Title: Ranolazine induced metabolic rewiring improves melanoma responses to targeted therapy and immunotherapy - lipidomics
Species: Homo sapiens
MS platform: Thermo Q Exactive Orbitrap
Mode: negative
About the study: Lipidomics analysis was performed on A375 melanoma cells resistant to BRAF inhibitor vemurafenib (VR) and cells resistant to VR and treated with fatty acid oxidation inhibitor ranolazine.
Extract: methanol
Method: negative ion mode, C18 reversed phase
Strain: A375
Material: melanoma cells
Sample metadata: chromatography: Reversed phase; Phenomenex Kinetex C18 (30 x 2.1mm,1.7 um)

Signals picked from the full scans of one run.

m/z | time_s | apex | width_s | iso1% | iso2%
250.1452 | 265 | 2.7e4 | 3 | - | -
508.2407 | 265 | 2.6e4 | 8 | - | -
195.1387 | 265 | 2.6e4 | 3 | - | -
153.0548 | 265 | 2.4e4 | 3 | - | -
464.1781 | 265 | 2.4e4 | 3 | - | -
292.0621 | 266 | 6.1e4 | 26 | - | -
246.1067 | 266 | 2.5e4 | 4 | - | -
377.1827 | 266 | 3.0e4 | 20 | - | -
561.2919 | 266 | 2.9e4 | 22 | - | -
575.3086 | 266 | 2.7e4 | 17 | - | -
559.3135 | 266 | 2.6e4 | 12 | - | -
345.1199 | 266 | 2.6e4 | 3 | - | -
232.9755 | 266 | 7.0e4 | 18 | - | -
499.2557 | 266 | 3.5e4 | 30 | - | -
413.2915 | 266 | 2.8e4 | 4 | - | -
455.3023 | 266 | 2.5e4 | 7 | - | -
369.2290 | 266 | 2.5e4 | 8 | - | -
357.1198 | 266 | 2.3e4 | 3 | - | -
292.0258 | 267 | 4.9e4 | 23 | - | -
421.2098 | 267 | 3.6e4 | 31 | - | -
358.1964 | 267 | 2.6e4 | 5 | - | -
181.0535 | 267 | 2.5e4 | 2 | - | -
371.2809 | 267 | 3.4e4 | 8 | - | -
375.1819 | 267 | 2.9e4 | 16 | - | -
549.2931 | 267 | 2.8e4 | 3 | - | -
427.2707 | 268 | 2.8e4 | 8 | - | -
557.2974 | 268 | 2.6e4 | 3 | - | -
340.2038 | 268 | 2.5e4 | 11 | - | -
485.2763 | 268 | 4.1e4 | 38 | - | -
286.1667 | 268 | 3.8e4 | 5 | - | -
228.1606 | 268 | 3.3e4 | 5 | - | -
223.1452 | 268 | 2.9e4 | 4 | - | -
465.2357 | 268 | 2.6e4 | 13 | - | -
587.3078 | 268 | 2.5e4 | 3 | - | -
441.3231 | 269 | 3.4e4 | 31 | - | -
273.1712 | 269 | 2.7e4 | 2 | - | -
511.2761 | 269 | 2.7e4 | 10 | - | -
135.0442 | 269 | 2.5e4 | 5 | - | -
297.0986 | 269 | 3.5e4 | 24 | - | -
473.2032 | 269 | 3.3e4 | 16 | - | -
242.1116 | 269 | 3.0e4 | 9 | - | -
464.1781 | 269 | 2.3e4 | 2 | - | -
621.5838 | 269 | 2.2e4 | 4 | - | -
419.2663 | 269 | 2.9e4 | 24 | - | -
391.2349 | 269 | 2.5e4 | 4 | - | -
463.2203 | 270 | 2.8e4 | 7 | - | -
357.2653 | 270 | 2.2e4 | 2 | - | -
335.1719 | 270 | 3.1e4 | 21 | - | -
551.3079 | 270 | 2.6e4 | 5 | - | -
272.1228 | 270 | 2.3e4 | 4 | - | -
209.1181 | 270 | 2.3e4 | 5 | - | -
274.1383 | 271 | 3.3e4 | 35 | - | -
393.2142 | 271 | 3.2e4 | 23 | - | -
501.3081 | 271 | 3.0e4 | 10 | - | -
195.1387 | 271 | 2.7e4 | 20 | - | -
387.2396 | 271 | 2.4e4 | 10 | - | -
543.2815 | 271 | 3.7e4 | 15 | - | -
423.4216 | 271 | 3.5e4 | 26 | - | -
537.4897 | 271 | 3.4e4 | 18 | - | -
241.0718 | 271 | 3.4e4 | 30 | - | -
323.1507 | 271 | 3.3e4 | 10 | - | -
508.2404 | 271 | 3.3e4 | 17 | - | -
421.2458 | 271 | 3.1e4 | 21 | - | -
330.1648 | 271 | 3.1e4 | 25 | - | -
535.3131 | 271 | 3.0e4 | 30 | - | -
496.2409 | 271 | 2.9e4 | 16 | - | -
492.2094 | 271 | 2.7e4 | 17 | - | -
299.0775 | 271 | 2.7e4 | 7 | - | -
468.2100 | 271 | 2.6e4 | 6 | - | -
229.1810 | 271 | 2.5e4 | 19 | - | -
524.2358 | 271 | 2.4e4 | 11 | - | -
346.1596 | 271 | 2.4e4 | 3 | - | -
181.0535 | 271 | 2.3e4 | 4 | - | -
288.0313 | 272 | 8.1e4 | 61 | - | -
545.2968 | 272 | 3.5e4 | 34 | - | -
131.0704 | 272 | 3.2e4 | 11 | - | -
162.0189 | 272 | 2.4e4 | 9 | - | -
453.2348 | 272 | 3.4e4 | 22 | - | -
466.1940 | 272 | 3.3e4 | 13 | - | -
427.3073 | 272 | 3.2e4 | 30 | - | -
194.0490 | 272 | 2.9e4 | 20 | - | -
397.2601 | 272 | 3.0e4 | 22 | - | -
415.2709 | 272 | 2.5e4 | 4 | - | -
487.2923 | 273 | 2.7e4 | 19 | - | -
451.2565 | 274 | 3.3e4 | 42 | - | -
531.2443 | 274 | 2.9e4 | 13 | - | -
494.2251 | 274 | 3.6e4 | 30 | - | -
329.1759 | 274 | 3.5e4 | 37 | - | -
512.2361 | 274 | 3.4e4 | 24 | - | -
204.9729 | 274 | 2.8e4 | 15 | - | -
369.2289 | 274 | 2.7e4 | 11 | - | -
425.2916 | 274 | 2.6e4 | 21 | - | -
279.2335 | 274 | 2.5e4 | 5 | - | -
495.2818 | 274 | 2.5e4 | 2 | - | -
301.1446 | 274 | 2.4e4 | 13 | - | -
160.9731 | 274 | 2.3e4 | 3 | - | -
283.0830 | 274 | 2.3e4 | 3 | - | -
316.1490 | 274 | 2.2e4 | 2 | - | -
415.1615 | 274 | 3.3e4 | 25 | - | -
451.4529 | 274 | 3.2e4 | 16 | - | -
557.2978 | 274 | 2.7e4 | 8 | - | -
461.2044 | 275 | 3.2e4 | 43 | - | -
466.1942 | 275 | 2.6e4 | 7 | - | -
233.1548 | 275 | 2.5e4 | 3 | - | -
483.3700 | 275 | 2.4e4 | 7 | - | -
358.1965 | 275 | 2.6e4 | 4 | - | -
579.5371 | 275 | 2.6e4 | 9 | - | -
339.2170 | 275 | 2.2e4 | 5 | - | -
295.1192 | 275 | 2.1e4 | 3 | - | -
193.0866 | 276 | 2.4e4 | 10 | - | -
243.9533 | 276 | 2.3e4 | 3 | - | -
216.1240 | 276 | 4.0e4 | 9 | - | -
269.1511 | 276 | 3.7e4 | 9 | - | -
510.2203 | 276 | 3.2e4 | 11 | - | -
250.1451 | 276 | 2.7e4 | 20 | - | -
425.3645 | 277 | 3.3e4 | 24 | - | -
209.1293 | 277 | 2.8e4 | 3 | - | -
559.3132 | 277 | 2.9e4 | 3 | - | -
191.1073 | 277 | 2.7e4 | 16 | - | -
181.0865 | 277 | 2.7e4 | 6 | - | -
299.0776 | 277 | 2.6e4 | 11 | - | -
153.0549 | 277 | 2.5e4 | 3 | - | -
633.6203 | 277 | 2.5e4 | 6 | - | -
375.1818 | 277 | 3.0e4 | 8 | - | -
162.0189 | 277 | 2.3e4 | 3 | - | -
397.2601 | 278 | 2.8e4 | 5 | - | -
549.2932 | 278 | 2.7e4 | 10 | - | -
158.0815 | 278 | 2.3e4 | 2 | - | -
223.1451 | 278 | 3.3e4 | 9 | - | -
413.2917 | 278 | 2.4e4 | 8 | - | -
153.1025 | 278 | 4.0e4 | 10 | - | -
150.0664 | 278 | 3.1e4 | 6 | - | -
511.2764 | 278 | 2.8e4 | 4 | - | -
411.2395 | 278 | 2.7e4 | 5 | - | -
495.2817 | 278 | 2.7e4 | 4 | - | -
531.3183 | 278 | 2.5e4 | 10 | - | -
228.1242 | 278 | 2.3e4 | 3 | - | -
226.1449 | 279 | 2.7e4 | 2 | - | -
469.2805 | 279 | 2.4e4 | 5 | - | -
478.2534 | 279 | 2.7e4 | 15 | - | -
415.2710 | 279 | 2.6e4 | 7 | - | -
385.2967 | 279 | 2.5e4 | 7 | - | -
471.2971 | 279 | 2.4e4 | 6 | - | -
573.2924 | 280 | 3.0e4 | 21 | - | -
531.2445 | 280 | 2.8e4 | 4 | - | -
543.2812 | 280 | 2.7e4 | 3 | - | -
570.2781 | 280 | 2.5e4 | 7 | - | -
533.3522 | 280 | 2.5e4 | 3 | - | -
281.1250 | 280 | 2.4e4 | 9 | - | -
559.2762 | 280 | 2.4e4 | 6 | - | -
455.3024 | 280 | 2.1e4 | 4 | - | -
261.1348 | 280 | 3.6e4 | 24 | - | -
363.1672 | 280 | 3.0e4 | 23 | - | -
315.2181 | 280 | 2.8e4 | 13 | - | -
374.1914 | 280 | 2.6e4 | 10 | - | -
327.1093 | 281 | 3.5e4 | 24 | - | -
246.1067 | 281 | 2.3e4 | 6 | - | -
183.0366 | 282 | 6.0e4 | 23 | - | -
261.0984 | 282 | 4.8e4 | 20 | - | -
357.2652 | 282 | 2.8e4 | 9 | - | -
499.2922 | 282 | 2.6e4 | 4 | - | -
459.1883 | 282 | 2.5e4 | 5 | - | -
427.3436 | 282 | 2.5e4 | 3 | - | -
343.1040 | 282 | 2.3e4 | 4 | - | -
301.0933 | 282 | 3.4e4 | 24 | - | -
304.0866 | 282 | 3.1e4 | 12 | - | -
273.1712 | 282 | 3.1e4 | 14 | - | -
217.0715 | 282 | 3.0e4 | 7 | - | -
343.2494 | 282 | 2.9e4 | 11 | - | -
360.2397 | 282 | 6.0e4 | 7 | - | -
345.1199 | 282 | 2.8e4 | 8 | - | -
277.1299 | 282 | 2.6e4 | 11 | - | -
215.0560 | 282 | 2.5e4 | 7 | - | -
234.9476 | 282 | 2.3e4 | 3 | - | -
225.9266 | 283 | 1.2e5 | 21 | - | -
377.0863 | 283 | 4.9e4 | 4 | - | -
245.0669 | 283 | 3.4e4 | 25 | - | -
136.8907 | 283 | 2.7e4 | 4 | - | -
129.0183 | 283 | 2.6e4 | 5 | - | -
313.0934 | 283 | 2.2e4 | 5 | - | -
209.9489 | 283 | 1.5e5 | 3 | - | -
404.1053 | 283 | 6.6e4 | 4 | - | -
231.9436 | 283 | 4.7e4 | 4 | - | -
347.1356 | 283 | 2.9e4 | 6 | - | -
198.9077 | 283 | 2.9e4 | 3 | - | -
217.8781 | 283 | 2.8e4 | 2 | - | -
247.8926 | 283 | 2.6e4 | 2 | - | -
191.8579 | 283 | 2.5e4 | 3 | - | -
258.0236 | 283 | 2.1e4 | 3 | - | -
275.1143 | 284 | 5.3e4 | 58 | - | -
190.8588 | 284 | 3.9e4 | 5 | - | -
192.9582 | 284 | 3.2e4 | 2 | - | -
289.0937 | 284 | 3.0e4 | 5 | - | -
244.8974 | 284 | 2.9e4 | 2 | - | -
192.8559 | 284 | 2.7e4 | 3 | - | -
203.0557 | 284 | 2.7e4 | 9 | - | -
144.8654 | 284 | 2.5e4 | 2 | - | -
210.9312 | 284 | 2.5e4 | 2 | - | -
257.0671 | 284 | 2.3e4 | 5 | - | -
165.0187 | 284 | 2.2e4 | 3 | - | -
201.0252 | 284 | 1.7e5 | 4 | - | -
341.1096 | 284 | 1.6e5 | 4 | 14 | -
202.9871 | 284 | 5.3e4 | 3 | - | -
219.9775 | 284 | 4.9e4 | 3 | - | -
145.0497 | 284 | 4.4e4 | 17 | - | -
247.0826 | 284 | 3.5e4 | 10 | - | -
1430.0133 | 284 | 3.1e4 | 2 | 62 | 89
203.0229 | 284 | 3.0e4 | 2 | - | -
237.9505 | 284 | 2.5e4 | 2 | - | -
401.1306 | 284 | 2.3e4 | 2 | - | -
1403.9982 | 284 | 3.5e4 | 3 | 100 | -
238.9689 | 284 | 3.2e4 | 3 | - | -
337.2370 | 284 | 2.7e4 | 5 | - | -
203.0921 | 284 | 2.6e4 | 13 | - | -
185.9107 | 284 | 2.3e4 | 10 | - | -
175.0606 | 284 | 2.1e4 | 6 | - | -
143.9905 | 285 | 9.3e4 | 3 | - | -
243.9532 | 285 | 9.3e4 | 9 | - | -
299.0067 | 285 | 4.2e4 | 2 | - | -
316.9793 | 285 | 3.0e4 | 2 | - | -
423.1131 | 285 | 1.9e4 | 2 | - | -
172.9573 | 285 | 1.7e4 | 2 | - | -
144.0269 | 285 | 1.5e4 | 5 | - | -
223.0199 | 285 | 7.5e4 | 6 | - | -
141.0523 | 285 | 7.3e4 | 3 | - | -
305.0237 | 285 | 7.0e4 | 6 | - | -
181.9372 | 285 | 4.6e4 | 2 | - | -
127.0002 | 285 | 3.1e4 | 2 | - | -
288.8977 | 285 | 2.8e4 | 2 | - | -
766.5402 | 285 | 2.8e4 | 5 | - | -
291.0079 | 285 | 2.6e4 | 5 | - | -
174.0013 | 285 | 1.9e4 | 6 | - | -
744.5561 | 285 | 1.6e4 | 4 | - | -
171.0266 | 285 | 1.5e4 | 4 | - | -
165.0273 | 285 | 1.4e4 | 4 | - | -
390.0012 | 285 | 1.2e4 | 3 | - | -
168.0019 | 286 | 9.6e4 | 7 | - | -
200.9447 | 286 | 4.5e4 | 4 | - | -
387.0268 | 286 | 4.0e4 | 7 | - | -
160.9731 | 286 | 3.6e4 | 11 | - | -
183.0042 | 286 | 1.9e4 | 8 | - | -
159.9781 | 286 | 4.6e4 | 19 | - | -
165.0549 | 286 | 1.2e4 | 3 | - | -
230.1397 | 287 | 1.1e5 | 6 | - | -
283.1669 | 287 | 1.1e5 | 2 | - | -
166.0866 | 287 | 7.9e4 | 7 | - | -
228.1605 | 287 | 6.5e4 | 2 | - | -
170.1179 | 287 | 5.9e4 | 7 | - | -
182.0817 | 287 | 3.6e4 | 2 | - | -
212.1290 | 287 | 3.2e4 | 2 | - | -
169.0975 | 287 | 3.0e4 | 6 | - | -
198.1131 | 287 | 2.7e4 | 6 | - | -
244.1557 | 287 | 2.5e4 | 2 | - | -
152.0708 | 287 | 2.3e4 | 9 | - | -
148.0758 | 287 | 2.2e4 | 7 | - | -
189.1127 | 287 | 1.8e4 | 6 | - | -
161.0811 | 287 | 1.7e4 | 9 | - | -
196.0974 | 287 | 1.5e4 | 6 | - | -
160.9785 | 287 | 1.5e4 | 4 | - | -
203.1285 | 287 | 1.5e4 | 8 | - | -
208.0977 | 287 | 1.2e4 | 3 | - | -
219.1237 | 287 | 1.1e4 | 4 | - | -
269.1511 | 287 | 4.6e4 | 2 | - | -
818.5934 | 287 | 4.0e4 | 4 | 51 | -
211.1085 | 287 | 3.5e4 | 7 | - | -
286.1665 | 287 | 2.8e4 | 6 | - | -
276.8750 | 287 | 2.4e4 | 3 | - | -
198.8968 | 287 | 2.4e4 | 3 | - | -
210.1133 | 287 | 1.9e4 | 6 | - | -
714.5038 | 287 | 1.7e4 | 2 | - | -
748.5284 | 287 | 1.3e4 | 2 | - | -
701.4948 | 287 | 1.2e4 | 3 | - | -
844.6083 | 288 | 2.4e4 | 4 | - | -
816.5776 | 288 | 2.0e4 | 4 | - | -
885.5514 | 288 | 1.6e4 | 4 | - | -
237.1496 | 288 | 1.2e4 | 5 | - | -
282.9487 | 288 | 3.0e4 | 6 | - | -
255.2451 | 288 | 2.7e4 | 5 | - | -
246.9812 | 288 | 1.9e4 | 9 | - | -
838.5596 | 288 | 1.5e4 | 4 | - | -
268.2365 | 288 | 1.4e4 | 9 | - | -
196.9011 | 288 | 1.4e4 | 4 | - | -
331.9592 | 288 | 1.2e4 | 4 | - | -
482.2545 | 288 | 2.3e4 | 6 | - | -
836.5459 | 288 | 2.3e4 | 6 | 56 | -
760.5142 | 288 | 2.2e4 | 7 | - | -
410.9876 | 288 | 1.6e4 | 5 | - | -
143.0202 | 288 | 1.5e4 | 11 | - | -
593.1229 | 288 | 1.0e4 | 4 | - | -
788.5463 | 289 | 8.8e4 | 6 | 48 | 17
469.0296 | 289 | 1.7e4 | 4 | - | -
787.5328 | 289 | 1.7e4 | 6 | - | -
174.1129 | 289 | 2.1e4 | 6 | - | -
280.2366 | 289 | 1.4e4 | 8 | - | -
810.5301 | 290 | 1.7e4 | 7 | - | -
205.1442 | 290 | 1.1e4 | 3 | - | -
153.1024 | 290 | 3.1e4 | 4 | - | -
786.5301 | 290 | 2.9e4 | 6 | - | -
328.9848 | 290 | 2.0e4 | 7 | - | -
239.1400 | 290 | 1.5e4 | 4 | - | -
283.2795 | 290 | 1.4e4 | 10 | - | -
345.0159 | 290 | 1.4e4 | 6 | - | -
319.1402 | 290 | 1.3e4 | 5 | - | -
216.1239 | 290 | 3.1e4 | 7 | - | -
188.1286 | 291 | 3.2e4 | 6 | - | -
361.2600 | 291 | 2.5e4 | 8 | - | -
295.2646 | 291 | 1.3e4 | 9 | - | -
761.5172 | 291 | 1.2e4 | 3 | - | -
299.2231 | 291 | 1.1e4 | 5 | - | -
325.3115 | 291 | 1.0e4 | 4 | - | -
296.2316 | 291 | 9.2e3 | 4 | - | -
364.9611 | 291 | 1.5e4 | 8 | - | -
288.1822 | 291 | 1.4e4 | 4 | - | -
214.1082 | 291 | 1.2e4 | 3 | - | -
157.0973 | 291 | 1.2e4 | 3 | - | -
1279.9953 | 291 | 1.1e4 | 9 | - | -
178.0867 | 291 | 1.0e4 | 4 | - | -
341.2700 | 291 | 1.0e4 | 8 | - | -
445.3537 | 293 | 1.9e4 | 8 | - | -
148.9692 | 295 | 8.3e3 | 2 | - | -
325.2388 | 295 | 7.3e3 | 4 | - | -
223.0973 | 295 | 8.0e3 | 2 | - | -
373.2235 | 295 | 7.4e3 | 2 | - | -
196.0974 | 295 | 7.2e3 | 4 | - | -
461.1164 | 296 | 5.9e3 | 3 | - | -
216.9282 | 298 | 7.3e3 | 2 | - | -
